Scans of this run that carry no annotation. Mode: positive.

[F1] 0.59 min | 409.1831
mz | Abundance
409.1832 | 999
407.1879 | 731
349.1790 | 86
350.1862 | 23

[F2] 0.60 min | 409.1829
mz | Abundance
407.1886 | 999
409.1823 | 977
349.1805 | 77

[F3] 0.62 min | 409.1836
mz | Abundance
407.1885 | 999
409.1840 | 753
349.1822 | 102

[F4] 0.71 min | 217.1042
mz | Abundance
217.1031 | 999
176.9252 | 143
188.0648 | 127
157.0460 | 111
205.9348 | 108
129.9779 | 102
142.0454 | 99
119.0512 | 95
151.9319 | 92
97.0634 | 89

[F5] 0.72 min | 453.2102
mz | Abundance
453.2093 | 999
451.2150 | 668
393.2106 | 146
305.9505 | 27
225.0466 | 26
225.9949 | 24
281.1332 | 22
317.3155 | 22
451.1553 | 22
450.5414 | 20

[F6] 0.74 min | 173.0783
mz | Abundance
173.0788 | 999
149.9904 | 128
84.9576 | 120
87.0439 | 110
131.9275 | 108
126.9756 | 100
162.0069 | 100
149.9450 | 98
90.9044 | 90
104.9333 | 88

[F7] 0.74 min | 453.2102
mz | Abundance
453.2093 | 999
451.2137 | 920
393.2078 | 101
340.2263 | 28
349.1767 | 27
341.2328 | 21
133.0841 | 20
450.2598 | 19

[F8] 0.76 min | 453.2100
mz | Abundance
453.2092 | 999
451.2159 | 886
393.2129 | 62
451.3055 | 23
407.1855 | 21

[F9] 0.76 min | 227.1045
mz | Abundance
227.1032 | 999
161.0637 | 258
181.9514 | 204
145.0201 | 118
163.0662 | 112
221.1060 | 106
183.0723 | 91
144.0961 | 85
184.9767 | 85
128.9514 | 81

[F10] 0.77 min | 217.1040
mz | Abundance
217.1048 | 999
129.0566 | 96
207.0550 | 93
146.9594 | 69
157.9669 | 62
186.9351 | 55
215.0860 | 43
156.0213 | 38

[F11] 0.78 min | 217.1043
mz | Abundance
217.1062 | 999
155.1091 | 130
101.0570 | 101
134.0609 | 95
174.9752 | 90
194.9440 | 87
211.0168 | 80
170.9127 | 72
116.0670 | 69
192.1326 | 64

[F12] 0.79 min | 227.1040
mz | Abundance
227.1033 | 999
225.0641 | 313
181.0385 | 247
163.9409 | 136
181.9541 | 129
116.9615 | 114
120.9768 | 107
148.0310 | 104
217.9755 | 100
185.9690 | 95

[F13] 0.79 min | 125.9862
mz | Abundance
84.9592 | 999
107.0691 | 53

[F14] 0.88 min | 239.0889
mz | Abundance
239.0873 | 999
169.0408 | 115
81.0711 | 105
154.9429 | 99
123.1117 | 86
89.0582 | 84
203.8772 | 84
209.9846 | 78
214.9980 | 71
229.0427 | 34

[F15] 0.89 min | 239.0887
mz | Abundance
239.0856 | 999
116.9283 | 106
105.0731 | 104
234.0720 | 102
215.9212 | 98
143.8823 | 80
83.0875 | 74
204.9488 | 74
85.0934 | 72
170.9135 | 72

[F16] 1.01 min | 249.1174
mz | Abundance
249.1171 | 999
164.9265 | 157
181.0391 | 142
135.0530 | 139
163.0340 | 112
205.0905 | 100
224.9668 | 94
226.9577 | 94
221.0076 | 91
169.0822 | 88

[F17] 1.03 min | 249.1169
mz | Abundance
249.1173 | 999
233.0667 | 169
205.0875 | 142
176.9803 | 125
221.0567 | 119
225.0569 | 100
199.0057 | 97
145.0193 | 92
207.0479 | 92
206.9919 | 80

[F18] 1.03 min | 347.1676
mz | Abundance
347.1684 | 999
283.2693 | 322
319.1361 | 193
292.1299 | 97
301.1396 | 82
183.0975 | 72
244.8456 | 69
327.8541 | 69
328.1967 | 67
345.1642 | 67

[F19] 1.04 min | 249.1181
mz | Abundance
249.1193 | 999
166.0939 | 141
163.0207 | 137
207.0493 | 121
213.9141 | 121
182.9887 | 117
235.0465 | 117
100.9882 | 101
225.0420 | 101
232.0546 | 101

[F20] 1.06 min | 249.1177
mz | Abundance
249.1159 | 999
233.0763 | 203
123.9673 | 149
183.0771 | 135
203.0852 | 112
161.0617 | 109
84.9592 | 100
205.0897 | 100
127.0063 | 92
225.0587 | 89

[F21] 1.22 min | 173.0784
mz | Abundance
84.9594 | 999
173.0783 | 690
143.9976 | 265
150.0128 | 181
154.9659 | 127
148.9812 | 125
113.9354 | 108
150.9464 | 97
155.0648 | 92
150.9621 | 76

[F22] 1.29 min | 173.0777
mz | Abundance
173.0790 | 999
84.9590 | 421
150.0123 | 340
102.9707 | 235
131.9530 | 200
167.9805 | 148
148.9771 | 142
102.0917 | 115
149.9431 | 115
109.1034 | 107

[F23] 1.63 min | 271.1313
mz | Abundance
271.1296 | 999
81.0713 | 167
225.0601 | 135
249.1220 | 108
139.0459 | 105
88.1093 | 100
213.9825 | 95
229.2168 | 89
163.0247 | 84
253.9013 | 84

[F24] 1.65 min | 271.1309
mz | Abundance
271.1322 | 999
88.0745 | 284
150.9699 | 163
247.0844 | 150
147.1115 | 142
115.0061 | 138
216.9240 | 138
263.1049 | 138
239.0918 | 130
230.9889 | 125

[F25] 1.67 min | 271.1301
mz | Abundance
271.1301 | 999
181.0372 | 264
251.0838 | 264
242.9294 | 163
145.0120 | 160
218.9681 | 157
229.2218 | 154
230.9844 | 145
189.0505 | 120
205.1913 | 114

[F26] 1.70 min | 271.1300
mz | Abundance
271.1307 | 999
251.0827 | 228
205.0949 | 154
183.1513 | 130
181.0351 | 125
174.0756 | 113
221.1842 | 95
133.0907 | 93
207.0528 | 88
230.0687 | 88

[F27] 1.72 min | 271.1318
mz | Abundance
271.1311 | 999
181.0359 | 197
207.0527 | 135
251.0833 | 69
139.0529 | 64
269.2214 | 59
85.1020 | 55
163.0323 | 54
227.1133 | 50
205.0899 | 41

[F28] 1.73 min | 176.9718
mz | Abundance
114.9723 | 999
128.9511 | 976
158.9609 | 822
153.9549 | 599
119.0547 | 529
131.0354 | 435
124.9628 | 411
139.9540 | 411
117.9324 | 399
140.9541 | 376

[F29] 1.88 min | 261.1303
mz | Abundance
261.1281 | 999
154.9554 | 189
196.9993 | 129
220.9326 | 129
178.9286 | 110
201.9256 | 95
172.0321 | 87

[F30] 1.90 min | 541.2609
mz | Abundance
539.2654 | 999
541.2585 | 577
481.2595 | 226
482.2679 | 76
136.9327 | 61
210.0421 | 60
483.2676 | 60
208.8918 | 52
214.1129 | 51
309.0087 | 43

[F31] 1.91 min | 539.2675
mz | Abundance
539.2683 | 999
481.2538 | 257
495.3376 | 47
520.3121 | 44
266.9914 | 41
177.1134 | 39
222.9868 | 39
448.8876 | 39
528.7645 | 39
177.0340 | 36

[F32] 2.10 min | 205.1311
mz | Abundance
205.1327 | 999
178.1200 | 379
128.9456 | 115
152.9957 | 102
158.9748 | 93
135.9432 | 80
199.9429 | 66
147.0206 | 58
181.9536 | 44
177.1467 | 38

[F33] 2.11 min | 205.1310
mz | Abundance
205.1294 | 999
178.1165 | 221
171.8239 | 122
181.9344 | 110
118.9815 | 95
136.9552 | 80
196.1311 | 80
114.9684 | 62
163.9374 | 55
129.9530 | 46

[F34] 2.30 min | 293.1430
mz | Abundance
293.1444 | 999
163.0266 | 182
251.0836 | 145
256.1019 | 142
240.8942 | 139
274.0073 | 130
193.0203 | 126
255.0758 | 114
186.0811 | 108
151.9813 | 105

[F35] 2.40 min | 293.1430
mz | Abundance
293.1445 | 999
277.0946 | 211
163.0268 | 202
133.0873 | 175
205.0895 | 171
181.0405 | 159
189.0433 | 124
233.0742 | 109
251.0763 | 105
272.1357 | 91

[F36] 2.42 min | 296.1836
mz | Abundance
89.0592 | 999
133.0856 | 378
80.0553 | 188
131.0679 | 144
90.0634 | 125
237.0299 | 93
155.0845 | 87
236.0387 | 87
124.0801 | 79
294.1454 | 79

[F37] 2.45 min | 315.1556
mz | Abundance
315.1562 | 999
251.0803 | 124
89.0582 | 88
207.0538 | 87
163.0276 | 74
277.0946 | 45
177.1140 | 44
133.0839 | 40
183.0814 | 40
139.0522 | 39

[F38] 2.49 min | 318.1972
mz | Abundance
89.0598 | 999
133.0845 | 593
102.0671 | 275
177.1119 | 206
124.0815 | 194
80.0547 | 180
146.0930 | 84
155.0992 | 76
134.0873 | 74
239.1554 | 43

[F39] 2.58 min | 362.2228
mz | Abundance
89.0583 | 999
133.0856 | 500
124.0819 | 405
102.0669 | 312
177.1118 | 273
80.0550 | 252
107.0693 | 130
155.0979 | 128
283.1789 | 101
134.0898 | 94

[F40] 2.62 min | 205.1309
mz | Abundance
205.1321 | 999
178.1265 | 187

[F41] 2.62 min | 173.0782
mz | Abundance
173.0769 | 999
167.9461 | 204
150.0154 | 176
132.0021 | 154
136.1148 | 120
159.0627 | 99
87.0441 | 89
130.9986 | 89
149.9575 | 86
157.1058 | 77

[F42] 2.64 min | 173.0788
mz | Abundance
173.0779 | 999
150.0117 | 403
109.0993 | 194
144.9879 | 194
81.0703 | 155
122.0158 | 147
136.9281 | 135
90.9009 | 132
92.9877 | 128
148.9835 | 128

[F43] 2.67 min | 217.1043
mz | Abundance
217.1021 | 999
198.1837 | 183
114.9723 | 78
202.7673 | 59
195.9427 | 52
174.0976 | 47
100.0708 | 42
215.0913 | 41
173.0686 | 33

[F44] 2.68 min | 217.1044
mz | Abundance
217.1040 | 999
198.1849 | 207
174.0806 | 75
80.0126 | 73
135.0815 | 73
174.1747 | 69
137.1360 | 65

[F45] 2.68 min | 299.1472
mz | Abundance
299.1447 | 999
107.0471 | 104
158.0886 | 95
215.0427 | 91
129.0651 | 89
165.0809 | 82
219.0784 | 80
231.1105 | 78
115.0361 | 74
138.0995 | 74

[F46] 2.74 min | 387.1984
mz | Abundance
387.1983 | 999
385.2073 | 19
385.1609 | 10
142.0488 | 9
111.0852 | 9
257.1657 | 8
86.0953 | 8
205.1148 | 7
366.1844 | 7
116.0711 | 7

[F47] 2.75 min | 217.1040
mz | Abundance
217.1072 | 999
134.1126 | 113
156.0408 | 96
212.9500 | 96
198.1492 | 87
153.0170 | 72
151.9303 | 70
174.1230 | 67
198.1869 | 65
163.1460 | 60

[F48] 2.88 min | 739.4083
mz | Abundance
739.4080 | 999
215.1269 | 42
89.0596 | 36
551.2939 | 27
180.1047 | 26
737.3253 | 24
149.0954 | 24
457.3319 | 24
736.4653 | 23
737.4723 | 22

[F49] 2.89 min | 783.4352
mz | Abundance
783.4348 | 999
89.0589 | 36
727.4460 | 29
781.4412 | 24
257.1231 | 22
779.4916 | 22
780.4806 | 20
303.1778 | 20
419.1787 | 20
534.3309 | 19

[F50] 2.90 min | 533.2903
mz | Abundance
533.2947 | 999
87.0454 | 76
133.0851 | 55
330.1378 | 45
121.0718 | 42
89.0585 | 40
93.0672 | 34
463.1369 | 34
95.0853 | 33
531.1811 | 33

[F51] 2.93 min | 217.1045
mz | Abundance
217.1067 | 999
215.0859 | 102
129.0951 | 70
204.0876 | 65
169.0841 | 63
181.1590 | 56
177.9948 | 52
198.1830 | 52
121.0645 | 50
177.1084 | 38

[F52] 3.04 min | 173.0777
mz | Abundance
173.0813 | 999
149.9439 | 139
81.0700 | 132
126.9722 | 118
125.9618 | 111
117.0729 | 108
140.1078 | 108
102.9456 | 94
148.9766 | 94
90.9035 | 90

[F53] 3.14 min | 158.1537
mz | Abundance
158.1518 | 999
102.0903 | 176
112.0836 | 115
84.0783 | 92
114.9714 | 92
115.9644 | 90
83.0718 | 76
117.9576 | 76
74.9381 | 53

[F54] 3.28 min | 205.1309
mz | Abundance
205.1341 | 999
178.1197 | 350
87.0425 | 170
181.9212 | 170

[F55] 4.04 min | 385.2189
mz | Abundance
385.2186 | 999
233.1886 | 102
163.1531 | 75
148.1209 | 67
106.0519 | 62
120.0869 | 62
247.2107 | 60
171.0136 | 58
383.2878 | 57
163.1313 | 53

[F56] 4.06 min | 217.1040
mz | Abundance
217.1036 | 999
129.0695 | 104
169.9539 | 82

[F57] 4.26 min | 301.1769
mz | Abundance
301.1755 | 999
91.0558 | 138
89.0625 | 113
83.0860 | 97
107.0852 | 81
176.1611 | 81
282.2548 | 81
219.0706 | 79
283.1677 | 77
127.0333 | 75

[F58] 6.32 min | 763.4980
mz | Abundance
761.5004 | 999
763.5001 | 575
759.4855 | 72
760.4922 | 72
255.2324 | 38
143.1061 | 32
311.2926 | 21
703.4984 | 20

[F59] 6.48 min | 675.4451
mz | Abundance
227.2003 | 999
171.1376 | 995
673.4509 | 344
675.4446 | 289
228.2036 | 58
172.1395 | 43

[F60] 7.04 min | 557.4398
mz | Abundance
557.4392 | 999
161.1318 | 28
137.1309 | 23
375.3618 | 21
123.1167 | 20
336.1833 | 19
309.2855 | 18
317.3228 | 17
490.4282 | 16
83.0860 | 14

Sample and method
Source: Homo sapiens
Instrument: maXis
Study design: Fecal swab extracts from American Gut participants were profiled by untargeted LC-MS/MS. The design compares people who eat more than 30 types of plants per week with those who eat fewer than 10.
Sample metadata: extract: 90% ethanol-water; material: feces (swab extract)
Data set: AMG Veg 500 09222016
